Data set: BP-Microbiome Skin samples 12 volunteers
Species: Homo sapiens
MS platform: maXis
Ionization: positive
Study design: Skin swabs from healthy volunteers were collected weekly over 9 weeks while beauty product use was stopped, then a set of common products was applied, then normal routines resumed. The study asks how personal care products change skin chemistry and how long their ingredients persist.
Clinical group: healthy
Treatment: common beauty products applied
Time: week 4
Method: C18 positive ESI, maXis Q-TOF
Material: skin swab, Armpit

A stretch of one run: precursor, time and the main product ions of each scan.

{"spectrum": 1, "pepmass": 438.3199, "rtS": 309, "Mz": [113.099, 117.999, 125.034, 141.092, 144.100, 147.117, 199.149, 205.046, 267.188, 276.116, 295.227, 306.029, 436.690, 438.323], "intensity": [438, 351, 333, 327, 333, 339, 376, 351, 327, 401, 321, 407, 308, 999]}

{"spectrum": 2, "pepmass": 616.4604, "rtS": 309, "Mz": [100.083, 117.090, 132.098, 175.135, 177.151, 233.177, 251.156, 349.256, 418.172, 562.379, 563.327, 580.771, 599.431, 616.460], "intensity": [397, 892, 465, 427, 412, 412, 404, 496, 397, 420, 404, 488, 420, 999]}

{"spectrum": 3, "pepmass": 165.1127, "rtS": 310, "Mz": [108.064, 123.956, 124.084, 147.043, 152.040], "intensity": [687, 749, 749, 599, 999]}

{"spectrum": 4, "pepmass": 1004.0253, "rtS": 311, "Mz": [223.084, 279.150, 337.006, 369.166, 421.231, 428.878, 680.007, 804.280, 869.029, 912.076, 918.150, 943.989, 944.967, 945.009], "intensity": [294, 244, 328, 328, 261, 289, 316, 283, 250, 278, 250, 999, 355, 355]}

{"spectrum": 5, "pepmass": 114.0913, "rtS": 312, "Mz": [113.059, 113.074, 113.966, 114.053, 114.092], "intensity": [210, 183, 49, 138, 999]}

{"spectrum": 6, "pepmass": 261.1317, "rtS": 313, "Mz": [135.915, 180.012, 188.069, 203.995, 204.066, 235.069, 261.134], "intensity": [94, 302, 322, 329, 342, 268, 999]}

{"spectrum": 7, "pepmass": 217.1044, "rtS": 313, "Mz": [127.038, 147.120, 158.153, 170.154, 183.014, 196.195, 217.104], "intensity": [214, 274, 237, 219, 201, 233, 999]}

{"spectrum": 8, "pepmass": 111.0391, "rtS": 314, "Mz": [86.955, 96.005, 97.028, 99.009, 109.018], "intensity": [327, 183, 444, 999, 346]}

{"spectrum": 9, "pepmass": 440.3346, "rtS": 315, "Mz": [137.137, 147.119, 150.137, 151.108, 165.130, 171.094, 181.160, 238.062, 261.217, 336.984, 379.252, 383.052, 417.189, 440.337], "intensity": [146, 132, 119, 142, 127, 127, 134, 105, 117, 115, 109, 111, 113, 999]}

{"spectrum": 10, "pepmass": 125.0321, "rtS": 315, "Mz": [102.979, 105.982, 107.060], "intensity": [999, 767, 869]}

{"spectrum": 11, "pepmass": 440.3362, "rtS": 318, "Mz": [95.088, 99.083, 123.114, 177.167, 204.136, 233.235, 239.149, 251.055, 279.232, 294.995, 299.987, 325.981, 438.198, 440.336], "intensity": [59, 47, 63, 64, 55, 47, 63, 53, 48, 47, 53, 50, 119, 999]}

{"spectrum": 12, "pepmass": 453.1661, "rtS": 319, "Mz": [173.160, 195.121, 237.106, 252.822, 253.164, 303.038, 325.927, 358.918, 383.121, 392.064, 393.261, 419.278, 438.278, 453.166], "intensity": [155, 149, 144, 116, 168, 135, 157, 157, 144, 121, 166, 127, 124, 999]}

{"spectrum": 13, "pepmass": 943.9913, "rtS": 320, "Mz": [254.114, 281.029, 283.112, 349.174, 372.999, 396.845, 452.174, 507.012, 582.286, 617.404, 694.027, 800.022, 869.919, 943.990], "intensity": [208, 199, 199, 281, 195, 208, 203, 251, 229, 216, 246, 238, 303, 999]}

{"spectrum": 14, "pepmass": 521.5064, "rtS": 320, "Mz": [139.020, 147.117, 175.030, 186.980, 206.898, 274.938, 336.221, 373.056, 423.984, 435.888, 437.198, 438.182, 463.055, 466.102], "intensity": [515, 500, 515, 394, 394, 371, 560, 409, 469, 379, 689, 999, 379, 386]}

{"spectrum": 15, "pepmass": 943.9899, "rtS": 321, "Mz": [153.049, 163.062, 177.055, 242.939, 345.012, 358.007, 437.188, 466.115, 479.218, 742.973, 751.581, 812.321, 906.393, 943.992], "intensity": [148, 175, 144, 172, 179, 192, 158, 155, 151, 179, 165, 161, 158, 999]}

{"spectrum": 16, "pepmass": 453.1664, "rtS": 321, "Mz": [139.071, 208.123, 219.953, 278.887, 297.081, 303.928, 335.292, 351.220, 352.906, 393.309, 436.312, 439.069, 451.270, 453.170], "intensity": [225, 221, 162, 174, 201, 205, 261, 170, 158, 138, 217, 166, 170, 999]}

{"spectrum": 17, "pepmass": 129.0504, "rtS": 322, "Mz": [78.996, 87.070, 97.028, 106.961, 113.120], "intensity": [650, 777, 825, 777, 999]}

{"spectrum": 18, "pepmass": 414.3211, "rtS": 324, "Mz": [85.027, 103.062, 137.093, 145.051, 146.049, 175.111, 259.052, 310.272, 315.077, 327.210, 340.232, 353.952, 412.129, 414.320], "intensity": [250, 188, 156, 211, 208, 185, 195, 182, 227, 159, 152, 143, 140, 999]}

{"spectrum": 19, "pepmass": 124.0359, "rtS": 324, "Mz": [82.026, 106.032, 114.963, 121.043, 124.037], "intensity": [967, 825, 840, 904, 999]}

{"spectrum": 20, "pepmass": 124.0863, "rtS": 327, "Mz": [114.961, 124.088], "intensity": [130, 999]}

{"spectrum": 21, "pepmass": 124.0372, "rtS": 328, "Mz": [91.027, 124.034], "intensity": [362, 999]}

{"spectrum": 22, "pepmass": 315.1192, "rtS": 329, "Mz": [85.099, 105.033, 109.097, 134.111, 149.060, 150.062, 150.096, 196.091, 228.884, 257.140, 263.248, 268.263, 273.154, 299.309], "intensity": [163, 364, 231, 182, 999, 170, 160, 219, 166, 182, 179, 237, 194, 207]}

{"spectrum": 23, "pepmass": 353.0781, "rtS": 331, "Mz": [131.065, 163.070, 168.137, 175.119, 195.132, 231.202, 249.041, 249.154, 279.226, 297.239, 311.120, 320.292, 335.285, 353.077], "intensity": [582, 452, 547, 382, 374, 382, 565, 365, 348, 356, 321, 426, 408, 999]}

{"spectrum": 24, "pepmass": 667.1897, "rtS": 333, "Mz": [295.210, 326.110, 328.924, 337.109, 351.119, 353.080, 353.220, 354.078, 422.063, 525.075, 527.314, 598.339, 613.365, 653.394], "intensity": [208, 236, 233, 326, 226, 999, 226, 322, 215, 200, 208, 254, 197, 276]}

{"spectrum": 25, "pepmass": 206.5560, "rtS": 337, "Mz": [89.040, 105.033, 147.079, 149.074, 150.064, 166.118, 192.043, 195.053], "intensity": [482, 999, 368, 535, 359, 421, 403, 719]}

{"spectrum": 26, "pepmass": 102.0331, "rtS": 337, "Mz": [88.023, 89.027, 97.028], "intensity": [999, 795, 687]}

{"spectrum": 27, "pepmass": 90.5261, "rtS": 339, "Mz": [88.027, 90.526], "intensity": [999, 459]}

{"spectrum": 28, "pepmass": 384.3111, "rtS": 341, "Mz": [109.103, 199.146, 206.226, 223.214, 241.220, 273.108, 277.207, 283.143, 306.989, 325.235, 343.143, 367.251, 382.309, 384.316], "intensity": [348, 311, 385, 333, 363, 377, 392, 333, 296, 303, 518, 333, 289, 999]}

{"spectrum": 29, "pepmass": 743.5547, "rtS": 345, "Mz": [115.111, 173.151, 175.130, 214.149, 231.193, 241.204, 243.175, 272.191, 328.264, 329.194, 355.060, 501.896, 558.943, 730.369], "intensity": [659, 999, 320, 417, 310, 310, 417, 310, 354, 359, 393, 354, 325, 349]}

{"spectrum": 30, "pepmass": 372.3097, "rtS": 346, "Mz": [85.029, 95.084, 117.091, 144.100, 184.072, 195.135, 263.232, 286.047, 295.063, 313.181, 313.236, 348.257, 370.343, 372.310], "intensity": [68, 49, 47, 65, 55, 79, 42, 58, 44, 46, 47, 48, 47, 999]}

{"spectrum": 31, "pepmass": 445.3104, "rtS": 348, "Mz": [117.067, 159.096, 230.193, 239.161, 269.075, 279.259, 298.900, 308.108, 310.850, 352.991, 404.176, 406.061, 443.198, 445.310], "intensity": [143, 161, 164, 187, 196, 140, 166, 161, 175, 143, 155, 143, 187, 999]}

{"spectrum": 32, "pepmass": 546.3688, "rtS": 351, "Mz": [95.086, 257.133, 300.900, 357.142, 399.165, 439.181, 448.280, 478.431, 483.169, 503.319, 509.318, 543.333, 543.787, 546.367], "intensity": [119, 98, 112, 109, 137, 84, 96, 102, 91, 203, 103, 79, 124, 999]}

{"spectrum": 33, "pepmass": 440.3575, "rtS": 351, "Mz": [95.088, 101.064, 108.090, 133.086, 145.096, 201.080, 220.213, 233.183, 280.200, 357.147, 359.158, 361.181, 423.281, 424.336], "intensity": [746, 799, 693, 893, 919, 999, 706, 746, 853, 759, 693, 813, 879, 906]}

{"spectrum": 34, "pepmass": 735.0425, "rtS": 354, "Mz": [77.094, 85.064, 115.110, 118.096, 173.154, 175.130, 179.029, 184.096, 234.180, 262.194, 316.140, 361.241, 502.814, 663.447], "intensity": [553, 607, 423, 453, 776, 999, 430, 484, 469, 415, 492, 415, 423, 484]}

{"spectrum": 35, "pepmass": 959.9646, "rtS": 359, "Mz": [121.035, 160.899, 178.025, 203.053, 215.101, 357.139, 362.830, 498.371, 561.381, 677.976, 775.391, 934.223, 957.516, 959.966], "intensity": [360, 290, 290, 395, 354, 256, 314, 296, 285, 273, 325, 267, 343, 999]}

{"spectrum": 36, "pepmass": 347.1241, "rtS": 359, "Mz": [129.099, 207.135, 228.286, 244.852, 246.210, 275.274, 278.897, 280.297, 282.117, 327.189, 328.315, 330.321, 345.196, 347.125], "intensity": [141, 125, 138, 133, 167, 170, 144, 170, 109, 151, 104, 218, 162, 999]}

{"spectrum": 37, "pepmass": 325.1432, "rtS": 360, "Mz": [129.049, 167.087, 195.078, 223.074, 224.081, 225.077, 233.059, 251.070, 265.248, 267.172, 267.269, 279.105, 280.110, 289.246], "intensity": [327, 414, 473, 955, 380, 263, 263, 999, 424, 322, 346, 526, 249, 283]}

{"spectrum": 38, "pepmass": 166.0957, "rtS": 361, "Mz": [84.957, 85.009, 107.964, 109.074, 124.087, 125.104, 125.984, 143.994, 146.867, 149.082, 151.008], "intensity": [470, 529, 450, 157, 950, 509, 676, 999, 196, 666, 529]}

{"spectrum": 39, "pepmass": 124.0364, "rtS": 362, "Mz": [84.958, 93.017, 113.961, 124.038], "intensity": [784, 999, 696, 632]}

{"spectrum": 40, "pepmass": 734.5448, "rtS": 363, "Mz": [115.111, 116.120, 117.061, 117.090, 117.111, 173.151, 175.132, 203.166, 231.196, 232.188, 233.176, 291.221, 349.261, 407.304], "intensity": [948, 368, 266, 740, 277, 999, 875, 324, 441, 317, 481, 343, 401, 372]}

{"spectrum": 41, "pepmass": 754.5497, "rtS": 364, "Mz": [148.091, 173.154, 214.154, 272.199, 302.212, 308.147, 330.234, 336.775, 385.803, 482.383, 743.030, 751.570, 752.073, 754.548], "intensity": [440, 993, 572, 496, 440, 396, 415, 396, 452, 459, 427, 628, 999, 478]}

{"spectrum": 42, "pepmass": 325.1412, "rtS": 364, "Mz": [101.054, 165.068, 179.086, 195.078, 223.077, 224.082, 233.059, 234.055, 251.069, 251.106, 257.143, 279.101, 279.229, 294.098], "intensity": [533, 733, 984, 681, 821, 422, 999, 414, 969, 459, 437, 888, 525, 525]}

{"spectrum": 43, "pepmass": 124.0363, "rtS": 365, "Mz": [123.042, 123.057, 123.094, 124.039, 124.088], "intensity": [133, 150, 444, 849, 999]}

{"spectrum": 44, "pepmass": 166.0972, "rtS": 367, "Mz": [84.959, 107.058, 120.083, 121.096, 124.087, 125.063, 125.987, 137.025, 143.996, 149.021, 149.082, 151.010, 151.096, 166.093], "intensity": [487, 429, 685, 487, 545, 413, 438, 611, 999, 471, 503, 570, 446, 809]}

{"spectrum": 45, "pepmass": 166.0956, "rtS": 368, "Mz": [80.949, 120.057, 120.081, 123.079, 124.086, 125.985, 126.958, 143.002, 143.997, 148.088, 151.030, 151.091, 159.114], "intensity": [401, 401, 433, 385, 440, 692, 330, 464, 999, 464, 574, 362, 488]}

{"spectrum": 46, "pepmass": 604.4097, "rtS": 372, "Mz": [125.096, 187.007, 251.134, 283.189, 332.213, 379.155, 461.171, 485.304, 561.159, 561.360, 571.547, 593.351, 602.441, 604.410], "intensity": [77, 80, 85, 71, 70, 70, 81, 72, 75, 142, 96, 81, 80, 999]}

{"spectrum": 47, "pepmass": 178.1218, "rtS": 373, "Mz": [119.051, 178.121], "intensity": [574, 999]}

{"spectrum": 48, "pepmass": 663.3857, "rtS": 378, "Mz": [133.086, 161.056, 170.113, 213.225, 277.299, 281.263, 311.250, 321.224, 337.206, 339.257, 365.136, 366.139, 387.194, 660.083], "intensity": [152, 76, 73, 88, 82, 133, 73, 84, 95, 88, 999, 327, 78, 72]}

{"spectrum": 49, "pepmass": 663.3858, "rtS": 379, "Mz": [181.056, 243.097, 318.172, 321.240, 337.097, 343.232, 365.137, 365.189, 366.139, 367.140, 388.024, 456.347, 581.336, 661.447], "intensity": [124, 108, 123, 108, 100, 171, 999, 100, 238, 130, 110, 100, 112, 210]}

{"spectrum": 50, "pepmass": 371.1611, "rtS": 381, "Mz": [98.102, 186.038, 225.265, 259.116, 263.241, 301.173, 333.108, 346.201, 346.845, 353.119, 354.349, 369.166, 369.257, 371.159], "intensity": [355, 402, 282, 342, 315, 375, 342, 436, 295, 302, 295, 268, 302, 999]}

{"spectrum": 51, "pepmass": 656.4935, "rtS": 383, "Mz": [87.047, 104.104, 115.027, 115.074, 157.120, 175.133, 215.164, 216.166, 276.915, 426.325, 556.689, 639.464, 647.921, 656.491], "intensity": [63, 57, 80, 108, 193, 94, 133, 59, 57, 101, 59, 66, 62, 999]}

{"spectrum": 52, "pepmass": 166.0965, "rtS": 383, "Mz": [84.967, 97.943, 102.967, 107.016, 108.041, 120.096, 121.083, 124.086, 125.070, 125.088, 138.086, 148.090, 151.013, 166.097], "intensity": [201, 339, 183, 245, 227, 263, 254, 629, 415, 165, 161, 219, 201, 999]}

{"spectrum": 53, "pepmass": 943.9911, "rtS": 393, "Mz": [176.133, 234.990, 308.866, 341.211, 346.235, 452.195, 486.860, 503.750, 659.781, 733.031, 879.567, 888.219, 900.185, 943.995], "intensity": [364, 335, 357, 464, 314, 450, 464, 314, 407, 328, 307, 407, 314, 999]}

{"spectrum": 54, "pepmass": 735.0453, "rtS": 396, "Mz": [99.078, 115.076, 115.111, 117.092, 173.152, 174.155, 175.131, 176.143, 232.191, 233.171, 261.207, 349.255, 422.255, 553.140], "intensity": [241, 234, 806, 999, 813, 639, 401, 327, 230, 535, 271, 286, 223, 241]}

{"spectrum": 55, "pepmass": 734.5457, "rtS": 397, "Mz": [101.095, 115.076, 115.111, 117.091, 118.095, 133.086, 173.154, 175.132, 181.158, 203.166, 204.156, 233.176, 291.213, 339.217], "intensity": [281, 599, 620, 999, 208, 195, 614, 636, 199, 339, 192, 302, 254, 309]}

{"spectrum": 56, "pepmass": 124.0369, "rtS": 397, "Mz": [89.016, 107.062, 124.036], "intensity": [329, 352, 999]}

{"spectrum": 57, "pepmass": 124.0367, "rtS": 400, "Mz": [91.024, 124.036], "intensity": [236, 999]}

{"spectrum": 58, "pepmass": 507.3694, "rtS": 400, "Mz": [89.060, 115.113, 117.094, 133.087, 140.067, 173.151, 177.116, 203.050, 212.155, 221.138, 232.125, 406.250, 475.314, 505.292], "intensity": [999, 610, 521, 937, 566, 742, 539, 575, 530, 831, 583, 575, 575, 875]}

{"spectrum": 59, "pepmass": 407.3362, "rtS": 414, "Mz": [89.058, 117.086, 127.144, 133.087, 144.076, 191.179, 195.130, 213.225, 239.150, 240.156, 336.863, 341.259, 350.234, 407.331], "intensity": [527, 318, 373, 939, 408, 333, 343, 308, 899, 656, 303, 283, 303, 999]}

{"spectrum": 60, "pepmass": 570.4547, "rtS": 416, "Mz": [97.101, 115.111, 117.106, 133.087, 134.090, 167.126, 265.173, 271.268, 285.096, 426.957, 553.428, 554.438, 568.884, 570.456], "intensity": [473, 450, 412, 442, 503, 602, 503, 572, 435, 458, 778, 435, 595, 999]}

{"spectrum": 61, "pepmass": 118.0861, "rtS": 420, "Mz": [117.936, 117.957, 118.048, 118.086], "intensity": [95, 104, 30, 999]}

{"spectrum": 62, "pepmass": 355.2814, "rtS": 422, "Mz": [77.005, 95.014, 101.100, 115.110, 131.092, 147.083, 174.155, 242.846, 262.242, 285.146, 313.174, 331.306, 332.298, 355.283], "intensity": [375, 198, 198, 184, 211, 215, 177, 194, 310, 181, 218, 583, 222, 999]}

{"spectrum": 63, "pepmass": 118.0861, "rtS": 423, "Mz": [82.055, 118.087], "intensity": [128, 999]}

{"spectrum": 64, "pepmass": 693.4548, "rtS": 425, "Mz": [103.080, 165.089, 175.140, 203.062, 225.005, 267.006, 346.908, 397.197, 449.325, 554.978, 556.966, 560.786, 691.360, 693.455], "intensity": [42, 55, 49, 54, 48, 48, 47, 62, 46, 42, 45, 49, 43, 999]}

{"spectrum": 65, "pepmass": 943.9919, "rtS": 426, "Mz": [315.949, 358.850, 390.951, 416.738, 420.105, 512.843, 522.268, 669.693, 768.790, 769.302, 778.188, 783.065, 883.603, 943.990], "intensity": [347, 381, 340, 381, 361, 368, 347, 479, 368, 402, 340, 500, 395, 999]}

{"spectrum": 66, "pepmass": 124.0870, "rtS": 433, "Mz": [108.952, 124.088], "intensity": [118, 999]}

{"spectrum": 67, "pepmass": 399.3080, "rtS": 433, "Mz": [95.084, 118.087, 133.089, 170.068, 207.075, 210.147, 236.831, 236.855, 242.187, 321.161, 366.367, 383.203, 397.300, 399.307], "intensity": [119, 98, 174, 102, 95, 98, 89, 98, 148, 104, 131, 89, 89, 999]}

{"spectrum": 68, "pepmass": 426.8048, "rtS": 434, "Mz": [81.031, 87.054, 99.080, 100.082, 101.096, 117.091, 157.119, 158.127, 168.081, 177.118, 203.109, 206.139, 215.165, 216.128], "intensity": [445, 431, 506, 424, 876, 452, 999, 917, 486, 513, 506, 719, 595, 424]}

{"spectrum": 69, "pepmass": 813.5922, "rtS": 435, "Mz": [99.080, 101.092, 115.074, 117.091, 157.123, 158.125, 215.164, 216.167, 233.174, 273.206, 291.215, 331.241, 349.258, 813.596], "intensity": [343, 97, 172, 287, 999, 133, 382, 110, 136, 207, 95, 109, 133, 142]}

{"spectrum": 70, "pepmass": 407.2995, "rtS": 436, "Mz": [99.082, 109.089, 117.092, 137.141, 157.119, 175.130, 176.134, 204.150, 217.202, 233.180, 260.815, 273.088, 381.846, 391.309], "intensity": [936, 443, 721, 405, 594, 999, 392, 557, 354, 493, 341, 417, 329, 417]}

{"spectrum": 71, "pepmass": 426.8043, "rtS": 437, "Mz": [81.029, 99.081, 101.096, 115.074, 117.091, 156.044, 157.122, 158.127, 168.037, 177.116, 264.229, 291.244, 329.169, 371.229], "intensity": [379, 473, 223, 291, 420, 269, 999, 246, 231, 530, 250, 269, 261, 235]}

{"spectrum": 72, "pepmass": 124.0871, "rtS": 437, "Mz": [82.030, 124.086], "intensity": [161, 999]}

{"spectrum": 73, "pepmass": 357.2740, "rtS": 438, "Mz": [82.943, 101.094, 108.086, 115.110, 116.080, 117.091, 175.131, 176.139, 177.135, 186.931, 233.173, 309.226, 338.341, 355.282], "intensity": [138, 134, 152, 288, 181, 999, 417, 172, 145, 134, 156, 176, 154, 384]}

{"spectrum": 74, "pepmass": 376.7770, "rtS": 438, "Mz": [82.031, 115.109, 117.089, 134.017, 135.103, 155.110, 185.127, 185.134, 195.115, 217.182, 233.196, 289.131, 356.275, 356.695], "intensity": [274, 552, 999, 242, 274, 356, 360, 242, 297, 283, 287, 255, 283, 251]}

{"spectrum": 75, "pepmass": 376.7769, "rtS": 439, "Mz": [81.031, 101.094, 115.111, 117.090, 173.152, 185.131, 203.114, 232.134, 249.091, 289.132, 289.158, 311.242, 362.175, 375.166], "intensity": [335, 881, 999, 623, 582, 607, 319, 350, 299, 366, 299, 324, 335, 319]}

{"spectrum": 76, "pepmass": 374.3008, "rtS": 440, "Mz": [115.111, 116.114, 140.027, 173.156, 185.139, 191.165, 217.147, 232.128, 249.103, 272.202, 281.916, 356.387, 357.183, 357.274], "intensity": [743, 743, 779, 779, 889, 767, 792, 816, 828, 999, 779, 816, 719, 840]}

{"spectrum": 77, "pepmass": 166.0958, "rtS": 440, "Mz": [120.078, 124.088, 125.992, 166.094], "intensity": [304, 443, 232, 999]}

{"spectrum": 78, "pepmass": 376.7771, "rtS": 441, "Mz": [81.027, 89.061, 115.110, 117.093, 173.044, 173.157, 173.180, 186.136, 206.078, 231.197, 232.111, 232.133, 243.178, 312.225], "intensity": [686, 437, 999, 524, 335, 994, 356, 432, 335, 410, 319, 367, 437, 335]}

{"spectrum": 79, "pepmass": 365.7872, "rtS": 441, "Mz": [80.946, 81.029, 101.100, 115.111, 117.091, 172.162, 173.151, 175.133, 175.161, 185.139, 231.195, 233.178, 291.214, 319.212], "intensity": [258, 398, 262, 398, 999, 271, 809, 651, 321, 298, 547, 380, 303, 271]}

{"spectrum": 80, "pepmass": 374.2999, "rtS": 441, "Mz": [78.106, 115.111, 117.091, 173.152, 174.095, 175.131, 203.115, 204.113, 232.131, 243.181, 281.159, 291.213, 307.137, 327.253], "intensity": [627, 813, 578, 617, 715, 872, 578, 607, 588, 666, 588, 666, 999, 627]}

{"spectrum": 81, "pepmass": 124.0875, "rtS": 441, "Mz": [123.090, 124.037, 124.086, 124.143], "intensity": [119, 356, 999, 32]}

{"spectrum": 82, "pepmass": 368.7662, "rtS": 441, "Mz": [81.031, 97.099, 99.082, 101.098, 111.120, 115.110, 159.006, 173.154, 174.155, 231.192, 231.247, 309.901, 311.176, 326.135], "intensity": [630, 283, 266, 257, 234, 999, 261, 270, 261, 441, 338, 230, 230, 306]}

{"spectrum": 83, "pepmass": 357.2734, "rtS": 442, "Mz": [99.080, 107.029, 111.118, 115.085, 115.111, 117.091, 118.100, 135.098, 174.155, 175.131, 233.173, 251.185, 251.240, 338.340], "intensity": [153, 155, 151, 167, 327, 999, 144, 151, 190, 816, 287, 144, 162, 174]}

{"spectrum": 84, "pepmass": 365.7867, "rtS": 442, "Mz": [81.031, 115.071, 115.110, 117.091, 173.154, 174.150, 175.134, 231.194, 233.177, 239.986, 299.196, 319.283, 324.740, 340.184], "intensity": [322, 293, 977, 999, 395, 384, 689, 423, 593, 401, 327, 350, 372, 293]}

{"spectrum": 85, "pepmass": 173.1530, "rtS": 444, "Mz": [133.045, 148.943, 149.947], "intensity": [682, 494, 999]}

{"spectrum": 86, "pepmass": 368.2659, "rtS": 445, "Mz": [81.032, 89.061, 101.050, 115.114, 116.110, 175.131, 222.745, 297.976, 299.192, 323.853, 325.192, 366.101, 366.143, 366.363], "intensity": [326, 294, 273, 999, 237, 305, 373, 279, 337, 279, 231, 305, 315, 263]}

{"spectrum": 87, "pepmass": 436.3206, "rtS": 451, "Mz": [80.944, 88.004, 99.080, 99.117, 117.091, 118.096, 137.107, 157.121, 175.132, 217.176, 224.171, 233.169, 285.274, 291.210], "intensity": [186, 217, 697, 205, 529, 208, 199, 999, 775, 208, 195, 227, 205, 378]}

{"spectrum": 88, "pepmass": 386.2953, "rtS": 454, "Mz": [99.082, 101.099, 115.075, 115.112, 117.091, 118.095, 119.098, 173.115, 173.152, 175.134, 233.173, 234.179, 309.233, 349.265], "intensity": [106, 78, 122, 338, 999, 177, 79, 75, 218, 779, 459, 83, 140, 87]}

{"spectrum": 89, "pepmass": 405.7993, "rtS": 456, "Mz": [81.030, 115.111, 117.090, 118.091, 134.021, 171.142, 173.155, 175.132, 185.136, 214.153, 272.191, 289.236, 387.267, 391.342], "intensity": [377, 999, 474, 282, 192, 268, 703, 255, 395, 410, 309, 189, 212, 505]}

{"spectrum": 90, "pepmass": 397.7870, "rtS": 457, "Mz": [81.032, 108.084, 115.112, 116.117, 117.091, 173.153, 174.154, 175.131, 185.131, 214.155, 231.194, 289.236, 347.276, 349.267], "intensity": [505, 209, 832, 211, 648, 999, 148, 323, 352, 243, 281, 235, 158, 160]}

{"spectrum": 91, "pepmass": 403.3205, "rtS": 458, "Mz": [76.073, 81.032, 115.112, 117.091, 138.914, 160.975, 171.136, 173.153, 185.130, 193.141, 231.193, 232.199, 290.227, 347.280], "intensity": [136, 199, 999, 160, 88, 82, 274, 402, 170, 124, 176, 130, 91, 91]}
